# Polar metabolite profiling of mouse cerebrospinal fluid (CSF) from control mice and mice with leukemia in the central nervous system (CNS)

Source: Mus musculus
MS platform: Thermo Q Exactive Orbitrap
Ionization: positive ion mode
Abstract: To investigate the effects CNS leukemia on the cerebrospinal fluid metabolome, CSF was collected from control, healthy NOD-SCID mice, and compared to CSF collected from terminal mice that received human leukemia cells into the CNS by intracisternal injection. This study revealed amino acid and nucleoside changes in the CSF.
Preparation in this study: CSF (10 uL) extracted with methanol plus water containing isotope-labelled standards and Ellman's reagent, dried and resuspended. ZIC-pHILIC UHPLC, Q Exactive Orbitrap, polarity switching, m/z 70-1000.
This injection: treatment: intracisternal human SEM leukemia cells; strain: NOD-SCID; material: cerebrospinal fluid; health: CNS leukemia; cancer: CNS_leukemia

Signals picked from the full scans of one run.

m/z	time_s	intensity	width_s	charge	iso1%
116.070	438	2.0e7	9	1	7
369.153	438	7.5e6	9	1	14
241.154	440	3.7e6	29	-	-
205.118	441	2.9e7	19	1	9
122.044	441	1.2e7	16	-	-
122.075	441	1.2e7	16	-	-
122.116	441	1.1e7	13	-	-
187.107	441	7.6e6	27	1	14
163.107	441	4.3e6	11	-	-
122.077	443	3.4e7	13	-	-
176.091	443	2.3e7	29	1	11
122.072	443	6.0e6	14	-	-
104.070	445	2.6e8	9	1	5
122.076	445	4.4e7	13	-	-
122.081	446	5.3e9	21	1	5
251.140	448	5.1e7	17	1	9
122.085	448	2.8e7	22	-	-
122.087	448	1.6e7	17	-	-
122.045	448	1.5e7	11	-	-
250.144	448	1.2e7	16	1	9
247.092	448	6.7e6	24	1	15
122.071	448	5.4e6	16	-	-
122.096	448	4.3e6	13	-	-
122.086	449	3.5e7	22	-	-
123.078	449	2.0e7	21	-	-
122.118	449	1.1e7	11	-	-
122.088	449	8.0e6	21	-	-
188.139	449	6.2e6	17	-	-
333.168	451	8.2e6	35	-	-
392.135	451	7.5e6	14	-	-
122.090	451	3.5e6	19	-	-
256.092	454	9.7e6	22	1	14
106.086	456	2.5e7	6	1	8
223.128	456	2.1e7	21	-	-
206.102	457	9.8e6	35	1	10
192.108	457	9.0e6	14	-	-
146.081	457	6.9e6	17	-	-
148.097	457	3.8e6	90	-	-
143.081	457	3.5e6	25	-	-
187.071	459	9.7e6	29	-	-
229.154	459	6.9e6	19	1	15
236.093	459	6.1e6	17	1	12
182.081	459	4.5e6	11	-	-
74.096	460	3.4e7	11	-	-
184.060	460	2.3e7	21	1	10
263.075	460	1.8e7	21	1	12
194.129	460	1.0e7	32	-	-
171.076	460	6.8e6	16	-	-
245.065	460	6.7e6	17	1	11
106.086	462	4.1e7	14	1	5
189.087	462	3.4e7	16	1	8
217.081	462	4.6e6	30	1	12
422.194	462	3.5e6	29	-	-
88.076	462	3.1e6	73	-	-
161.092	468	4.9e6	19	1	9
104.107	470	9.1e6	6	-	-
201.087	470	7.0e6	29	1	10
162.112	472	3.0e8	19	1	7
146.117	472	8.8e6	19	1	8
160.133	473	1.9e7	21	1	9
104.107	476	8.6e7	6	-	-
74.096	478	3.9e7	19	-	-
175.107	479	5.5e6	24	-	-
191.139	481	5.2e6	19	1	8
434.249	481	4.0e6	11	1	17
74.096	483	4.3e7	10	-	-
263.159	484	8.5e6	17	1	12
104.107	487	2.2e8	16	1	0
105.110	487	1.3e7	16	1	3
181.097	489	1.3e7	25	1	10
274.103	491	5.9e6	21	1	12
156.029	491	3.3e6	30	1	9
174.076	491	3.2e6	57	-	-
229.081	494	4.4e6	14	1	10
222.097	495	7.1e6	60	1	12
249.108	497	2.4e7	13	1	9
365.173	497	6.2e6	14	1	17
173.092	497	3.2e6	24	-	-
261.107	498	3.5e6	14	1	12
74.096	500	3.7e7	10	-	-
150.076	500	6.8e6	33	1	7
166.107	500	4.5e6	27	-	-
256.045	500	3.7e6	24	-	-
132.065	502	1.2e7	49	-	-
279.118	502	3.8e6	13	1	15
90.091	503	4.6e6	17	-	-
74.096	505	3.9e7	32	-	-
360.212	506	6.1e6	16	1	20
225.048	506	4.7e6	11	-	-
203.066	508	2.8e8	16	1	7
185.055	508	9.0e7	14	1	7
167.045	508	3.5e7	14	1	8
120.065	508	2.8e7	8	-	-
235.092	508	2.7e7	14	1	9
137.034	508	2.2e7	14	1	6
139.050	508	3.3e6	16	-	-
121.040	508	3.3e6	14	-	-
276.143	510	5.0e6	13	1	12
214.071	511	3.0e7	14	1	10
180.086	511	1.3e7	14	1	7
